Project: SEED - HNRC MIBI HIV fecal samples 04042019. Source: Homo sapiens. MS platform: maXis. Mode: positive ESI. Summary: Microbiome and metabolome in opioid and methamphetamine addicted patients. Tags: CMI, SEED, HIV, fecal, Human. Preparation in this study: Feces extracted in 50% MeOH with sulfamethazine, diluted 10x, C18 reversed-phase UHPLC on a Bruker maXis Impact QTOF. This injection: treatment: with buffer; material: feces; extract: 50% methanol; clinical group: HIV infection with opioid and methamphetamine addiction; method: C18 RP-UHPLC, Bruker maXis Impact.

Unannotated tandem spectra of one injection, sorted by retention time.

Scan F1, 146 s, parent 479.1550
479.1551[1000]
479.0767[19]

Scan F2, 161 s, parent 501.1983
501.1971[1000]
393.2106[385]
369.1196[135]
325.0918[131]
307.0810[112]
305.1603[83]
261.1290[67]
349.1815[60]
351.1097[56]
394.2143[50]
281.0674[49]
413.1430[44]
457.1711[41]
263.0585[38]

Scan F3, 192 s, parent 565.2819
565.2864[1000]
120.0812[155]
129.1050[115]
136.0734[89]
84.0819[73]
86.0965[71]
101.0726[55]

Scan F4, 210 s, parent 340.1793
89.0605[1000]
340.1770[872]
168.0826[621]
233.0689[427]
277.0974[332]
159.0937[318]
155.0522[281]
145.0165[277]

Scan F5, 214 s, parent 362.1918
362.1907[1000]
89.0592[772]
133.0863[622]
177.1126[205]
168.0828[176]
221.1330[132]
166.0882[125]
287.1408[121]
134.0901[119]
359.6866[112]

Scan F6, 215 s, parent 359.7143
133.0859[1000]
89.0592[905]
168.0830[470]
177.1104[453]

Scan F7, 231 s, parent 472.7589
472.7582[1000]
133.0856[189]
89.0597[170]
177.1130[95]
144.0776[85]
346.1805[52]
469.7500[46]
345.1745[39]
221.1392[24]
470.2524[19]
166.0914[18]
344.1737[17]
134.0886[14]
287.1463[14]

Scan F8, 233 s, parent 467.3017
344.1738[1000]
345.1788[216]
343.1647[133]
133.0856[72]
89.0602[59]
346.1847[44]
271.1459[40]
285.1603[34]

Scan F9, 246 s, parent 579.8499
133.0870[1000]
89.0608[568]
177.1136[347]
102.0682[225]
124.0819[216]
155.1009[94]
80.0557[81]
73.0294[80]
166.0922[78]
87.0443[78]
221.1415[62]
146.0956[60]
134.0918[57]
144.0792[47]

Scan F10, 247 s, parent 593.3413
343.1702[1000]
344.1769[906]
593.3400[269]
345.1804[193]
468.2549[179]
591.3250[171]
469.2616[146]
466.2399[55]
467.2462[51]
470.2660[39]

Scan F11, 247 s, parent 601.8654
133.0877[1000]
89.0607[482]
177.1145[444]
144.0786[381]
166.0923[179]
221.1404[101]
178.1177[80]
188.1059[77]
102.0694[75]
124.0836[73]
134.0923[67]
155.1012[59]
210.1203[57]
569.3223[50]

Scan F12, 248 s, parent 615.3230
615.3224[1000]
365.1524[684]
133.0876[537]
490.2369[439]
366.1591[383]
491.2434[356]
613.3082[337]
89.0610[329]
492.2526[300]
177.1139[278]
202.0860[208]
325.1575[186]
313.1570[137]
367.1629[131]

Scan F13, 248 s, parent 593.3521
343.1769[1000]
470.2803[805]
344.1835[793]
345.1913[565]
471.2835[187]
593.3512[168]
591.3359[145]
468.2642[113]
469.2711[110]
346.1948[95]
466.2490[52]
467.2554[48]
166.0918[34]

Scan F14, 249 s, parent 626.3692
626.3677[1000]
623.0504[252]
133.0899[99]
177.1176[76]
624.0524[68]
144.0811[67]
89.0627[55]
468.2656[44]
166.0948[41]
593.3502[40]
541.0260[31]
344.1848[27]
221.1467[26]
466.2461[23]

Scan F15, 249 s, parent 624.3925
622.0483[1000]
540.0232[119]
478.0048[47]
558.0348[37]
133.0903[37]
393.9817[31]

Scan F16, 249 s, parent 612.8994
492.2625[1000]
202.0897[776]
133.0901[701]
365.1592[692]
89.0628[482]
177.1186[420]
190.0896[410]
366.1655[408]
315.1786[387]
367.1737[348]
490.2476[341]
327.1781[339]
491.2533[264]
508.2302[205]

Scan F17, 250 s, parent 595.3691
470.2813[1000]
345.1929[732]
595.3688[652]
344.1844[311]
471.2846[311]
346.1962[155]
343.1775[148]
593.3522[61]
166.0921[58]
472.2873[47]
469.2719[42]
468.2655[41]

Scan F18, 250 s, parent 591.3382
470.2813[1000]
345.1926[629]
343.1772[584]
344.1841[458]
471.2847[157]
346.1959[78]
591.3369[75]
468.2646[66]
469.2717[62]
166.0924[36]

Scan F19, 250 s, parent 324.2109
168.0866[1000]
169.0912[112]
167.0797[104]
144.1051[61]
86.1004[60]

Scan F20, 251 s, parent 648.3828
648.3832[1000]
133.0903[88]
89.0631[64]
144.0823[54]
177.1187[50]
166.0951[41]
188.1095[29]
221.1445[23]
645.3680[21]
210.1251[13]
178.1240[12]
134.0933[8]
86.0997[7]
331.1835[7]

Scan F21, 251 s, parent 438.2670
133.0899[1000]
89.0635[954]
177.1181[508]
166.0949[360]
144.0813[285]
196.0923[225]
221.1476[215]
277.1047[215]
233.0757[160]
189.0483[155]
303.1366[148]
199.1010[131]
178.1217[124]
73.0315[121]

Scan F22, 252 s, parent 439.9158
89.0616[1000]
133.0885[954]
177.1153[414]
102.0704[339]
438.2433[201]
124.0836[194]
87.0466[161]
144.0796[158]
73.0315[156]
439.9178[130]
437.2422[119]
80.0554[112]
166.0905[107]
146.0997[96]

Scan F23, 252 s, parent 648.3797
648.3749[1000]
168.0845[862]
133.0890[606]
335.2044[521]
89.0615[436]
177.1151[250]
534.3146[202]
155.1032[147]
336.2059[137]
102.0704[134]
144.1064[125]
124.0829[114]
169.0880[112]
120.0831[99]

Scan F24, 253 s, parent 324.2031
168.0828[1000]
144.1034[344]
169.0877[202]
167.0746[63]
112.0774[52]
86.0975[41]
170.0963[30]

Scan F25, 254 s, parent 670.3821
670.3817[1000]
133.0874[450]
89.0616[192]
177.1130[171]
102.0689[151]
124.0814[134]
144.0788[74]
253.1207[62]
129.1053[58]
343.1696[53]
541.2820[53]
542.2838[51]
175.1001[48]
211.1121[46]

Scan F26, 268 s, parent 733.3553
168.0807[1000]
184.0751[401]
717.3574[391]
550.3036[158]
367.2343[155]
718.3590[131]
169.0840[127]
351.1934[87]
733.3523[81]
530.2758[59]
144.1012[56]
699.3518[54]
531.2773[50]
564.2813[49]

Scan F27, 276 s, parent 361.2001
168.0811[1000]
144.1018[417]
169.0851[174]
167.0730[76]
112.0754[52]

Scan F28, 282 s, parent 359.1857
168.0812[1000]
144.1019[191]
130.0855[147]
169.0852[95]
184.0763[83]
243.0900[72]
167.0724[56]
343.1203[32]

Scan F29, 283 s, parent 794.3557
168.0815[1000]
794.3550[302]
424.1575[256]
623.2658[135]
169.0828[98]
624.2663[67]
425.1614[60]
701.3036[46]
167.0764[46]
144.1008[43]
762.3380[37]
86.0964[34]
426.1525[30]

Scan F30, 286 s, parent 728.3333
284.1438[1000]
417.2051[497]
312.1401[432]
213.0690[385]
155.0273[279]
187.0902[279]
266.1355[213]
250.1590[194]
285.1483[179]
300.1346[126]
169.0779[86]
418.2060[78]
328.1310[75]
313.1393[71]

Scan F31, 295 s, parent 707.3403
168.0811[1000]
534.3090[272]
169.0841[169]
707.3385[143]
535.3055[67]
526.1365[56]
410.2089[54]
250.1597[52]
170.0936[51]
371.2062[51]
363.2166[42]
167.0728[41]
185.0388[39]
426.1798[38]

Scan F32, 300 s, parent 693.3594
168.0807[1000]
693.3552[181]
522.2652[126]
169.0856[102]
523.2691[86]
133.0847[46]
167.0728[42]
534.3033[41]
524.2759[38]
166.0876[34]
177.1094[33]
322.1684[31]

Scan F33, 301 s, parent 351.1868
168.0815[1000]
169.0861[290]
167.0747[120]
212.1076[92]
110.0591[91]
130.0878[75]
184.1094[56]
156.0813[53]

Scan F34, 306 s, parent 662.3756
168.0811[1000]
291.1724[130]
169.0841[120]
563.3495[48]
587.2964[44]
662.3765[41]
389.1980[38]
167.0730[34]

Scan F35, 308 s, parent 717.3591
168.0808[1000]
717.3627[167]
169.0852[161]
546.2706[109]
547.2735[43]
167.0737[38]

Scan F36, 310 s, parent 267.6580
168.0812[1000]
169.0884[487]
144.1016[167]
120.0806[59]
85.0657[56]
215.1202[56]

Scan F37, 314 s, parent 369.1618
156.0479[1000]
98.0060[516]
213.0693[376]
250.1597[231]
187.0903[176]
157.0498[105]
126.0361[83]
284.1421[75]
214.0702[59]
117.0707[56]
268.1669[55]
251.1637[48]
129.0688[40]
99.0098[35]

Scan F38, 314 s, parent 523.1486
523.1493[1000]
377.1438[941]
378.1479[263]
255.1051[254]
469.2842[138]
379.1451[116]
368.1758[99]
270.1389[92]
486.3267[85]
325.1418[77]
464.1720[76]
203.1279[76]
256.1210[68]
321.2530[64]

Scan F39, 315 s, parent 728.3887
335.1980[1000]
144.1027[401]
728.3812[291]
557.2977[248]
336.2034[160]
120.0824[99]
558.2930[92]
343.1664[91]
600.2880[68]
635.3397[63]
541.2693[62]
146.0997[61]
84.0798[55]

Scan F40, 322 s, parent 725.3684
268.1483[1000]
197.0748[604]
430.2346[465]
171.0963[422]
296.1445[376]
140.0531[242]
311.1767[186]
269.1535[125]
416.1987[109]
431.2382[94]
198.0755[80]
250.1604[70]
270.1464[68]
102.0537[56]

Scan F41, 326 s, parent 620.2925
167.1182[1000]
540.0065[696]
195.1137[317]
477.9898[280]
558.0148[218]
264.1175[189]
455.9891[167]
475.9948[159]
393.9714[157]
168.1214[128]
415.9729[118]
413.9791[86]
331.9563[77]
541.0071[70]

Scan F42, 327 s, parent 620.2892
540.0073[1000]
167.1176[463]
477.9885[345]
558.0148[266]
475.9911[212]
393.9719[163]
195.1130[157]
455.9899[151]
541.0097[141]
415.9726[118]
413.9799[114]
264.1161[80]
351.9606[78]
331.9539[72]

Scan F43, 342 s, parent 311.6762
140.0531[1000]
250.1595[671]
197.0760[207]
251.1618[165]
117.0688[132]
171.0952[123]
91.0531[105]
129.0729[81]
141.0536[79]
120.0819[69]
70.9959[53]
268.1459[47]
132.0814[40]
276.1380[36]

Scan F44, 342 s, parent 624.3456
622.0291[1000]
268.1486[146]
197.0748[137]
540.0067[116]
171.0958[76]
140.0533[67]
296.1436[46]
477.9893[41]
250.1600[39]
558.0167[36]

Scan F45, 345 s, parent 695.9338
259.2054[1000]
89.0591[690]
177.1131[555]
133.0865[482]
147.0806[396]
260.2081[335]
221.1525[228]
437.2345[209]
86.0929[204]
203.1446[204]
525.2953[181]

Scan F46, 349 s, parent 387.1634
136.9219[1000]
154.9330[315]
305.1097[234]
323.1224[130]
341.1307[115]
172.9421[96]
138.9181[57]
272.8365[51]
192.8788[36]

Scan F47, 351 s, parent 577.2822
311.1267[1000]
142.9390[235]
312.1306[160]
313.1250[49]

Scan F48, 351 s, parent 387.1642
136.9218[1000]
154.9327[357]
305.1106[247]
323.1208[123]
172.9432[89]
341.1310[87]
138.9187[56]
192.8800[49]
272.8376[42]
225.1536[35]
137.9217[30]

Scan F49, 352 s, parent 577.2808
311.1265[1000]
142.9386[211]
312.1304[146]
313.1256[70]

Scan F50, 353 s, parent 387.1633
136.9219[1000]
154.9321[325]
305.1101[214]
323.1205[158]
172.9426[140]
341.1300[115]
243.1626[39]
138.9173[39]
192.8791[35]
324.1244[35]

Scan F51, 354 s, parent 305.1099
136.9218[1000]
154.9323[473]
172.9433[103]
138.9178[74]
190.9524[72]
137.9216[47]
164.9315[47]

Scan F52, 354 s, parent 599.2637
311.1270[1000]
142.9390[237]
312.1301[170]
313.1251[98]
599.2652[61]

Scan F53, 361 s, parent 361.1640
140.0530[1000]
98.0060[424]
197.0744[400]
250.1594[218]
171.0954[179]
268.1497[95]
141.0560[87]
117.0700[52]
198.0770[47]
142.0489[43]
251.1626[42]
120.0808[38]

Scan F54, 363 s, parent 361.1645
140.0532[1000]
98.0062[474]
197.0747[346]
250.1595[204]
171.0954[172]
141.0561[93]
268.1499[79]
117.0702[56]
120.0809[43]
142.0492[43]
251.1623[39]
198.0775[37]
99.0089[31]

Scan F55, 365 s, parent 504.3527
121.0640[1000]
89.0612[888]
133.0869[780]
165.0912[604]
205.1584[598]
311.1289[575]
315.1815[337]
147.0817[285]
209.1166[270]
249.1889[262]
149.0996[239]
177.1134[215]
277.2188[215]
307.1642[142]

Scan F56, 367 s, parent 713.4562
713.4552[1000]
89.0609[6]
133.0882[5]

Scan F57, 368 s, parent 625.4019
625.4022[1000]
622.0388[593]
623.0419[145]
540.0162[74]
477.9960[29]
558.0266[23]
475.9998[19]

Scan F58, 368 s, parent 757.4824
757.4824[1000]
133.0882[10]

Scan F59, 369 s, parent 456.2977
456.2960[1000]
133.0937[194]
147.0895[188]
89.0652[171]
393.2334[113]
305.1753[109]
453.2859[96]
451.2577[86]
191.1178[86]
437.2617[78]
453.7888[76]
177.1219[73]
349.2057[69]
261.1461[61]

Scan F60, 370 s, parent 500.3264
500.3248[1000]
133.0938[139]
89.0653[108]
437.2617[78]
147.0893[75]
481.2903[74]
177.1224[68]
393.2325[67]
495.2857[60]
497.3142[51]
349.2034[51]
497.8176[46]
305.1752[44]
451.2565[36]
